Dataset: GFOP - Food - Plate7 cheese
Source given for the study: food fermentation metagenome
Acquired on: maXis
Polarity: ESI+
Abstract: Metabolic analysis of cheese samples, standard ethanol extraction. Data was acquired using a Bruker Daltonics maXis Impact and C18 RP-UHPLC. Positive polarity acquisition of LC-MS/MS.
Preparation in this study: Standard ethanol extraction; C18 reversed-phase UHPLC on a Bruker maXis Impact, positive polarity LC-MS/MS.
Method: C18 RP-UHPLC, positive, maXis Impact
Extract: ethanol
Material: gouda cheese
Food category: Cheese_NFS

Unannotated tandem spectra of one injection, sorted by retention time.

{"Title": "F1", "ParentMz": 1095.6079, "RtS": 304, "msms": [[326.211, 999], [327.214, 118], [340.166, 123], [360.198, 467], [470.251, 140], [541.290, 201], [688.361, 94], [801.442, 168], [914.527, 112], [1095.611, 294]]}

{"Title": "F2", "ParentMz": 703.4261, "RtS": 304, "msms": [[86.098, 986], [136.078, 999], [181.098, 308], [199.184, 963], [227.178, 867], [231.174, 991], [258.112, 316], [292.133, 735], [421.176, 616], [647.349, 508]]}

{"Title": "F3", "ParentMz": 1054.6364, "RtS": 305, "msms": [[136.077, 195], [227.178, 341], [292.133, 351], [390.245, 183], [421.178, 330], [441.315, 311], [518.306, 216], [647.349, 593], [648.351, 182], [1054.635, 999]]}

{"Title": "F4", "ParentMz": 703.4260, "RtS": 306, "msms": [[86.098, 869], [136.077, 999], [181.098, 318], [183.151, 317], [199.184, 872], [227.178, 857], [231.172, 747], [292.134, 749], [421.178, 403], [647.349, 360]]}

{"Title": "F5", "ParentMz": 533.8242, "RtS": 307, "msms": [[159.093, 314], [183.151, 494], [188.073, 999], [189.077, 135], [205.100, 501], [211.146, 774], [212.151, 123], [292.133, 351], [324.233, 409], [421.287, 257]]}

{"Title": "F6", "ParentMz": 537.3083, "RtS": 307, "msms": [[146.060, 160], [159.094, 302], [183.151, 465], [188.073, 999], [189.076, 165], [205.101, 434], [211.147, 749], [212.149, 154], [292.134, 148], [324.232, 380]]}

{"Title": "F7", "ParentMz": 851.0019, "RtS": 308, "msms": [[169.136, 601], [183.151, 243], [211.147, 299], [231.173, 585], [338.139, 528], [409.214, 548], [437.209, 999], [438.213, 242], [441.313, 417], [550.294, 414]]}

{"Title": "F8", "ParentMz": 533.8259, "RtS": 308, "msms": [[86.098, 150], [146.061, 163], [159.093, 359], [183.151, 517], [188.073, 999], [205.099, 492], [211.147, 837], [292.131, 240], [324.231, 355], [421.285, 256]]}

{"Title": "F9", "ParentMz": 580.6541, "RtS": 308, "msms": [[70.067, 278], [86.098, 383], [169.135, 999], [183.154, 185], [195.079, 254], [197.132, 220], [231.174, 229], [338.139, 202], [424.220, 232], [500.296, 374]]}

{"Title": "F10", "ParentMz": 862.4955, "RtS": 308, "msms": [[169.136, 90], [231.174, 102], [338.139, 76], [409.213, 80], [437.209, 153], [441.314, 57], [473.283, 70], [550.295, 60], [812.457, 44], [862.494, 999]]}

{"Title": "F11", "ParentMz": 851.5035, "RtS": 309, "msms": [[86.098, 297], [169.136, 736], [183.152, 336], [211.147, 348], [231.173, 678], [338.140, 678], [409.214, 751], [437.209, 999], [441.313, 420], [550.294, 407]]}

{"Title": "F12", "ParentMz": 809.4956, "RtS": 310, "msms": [[245.132, 47], [342.185, 71], [376.229, 146], [473.282, 999], [474.285, 282], [475.288, 60], [751.444, 70]]}
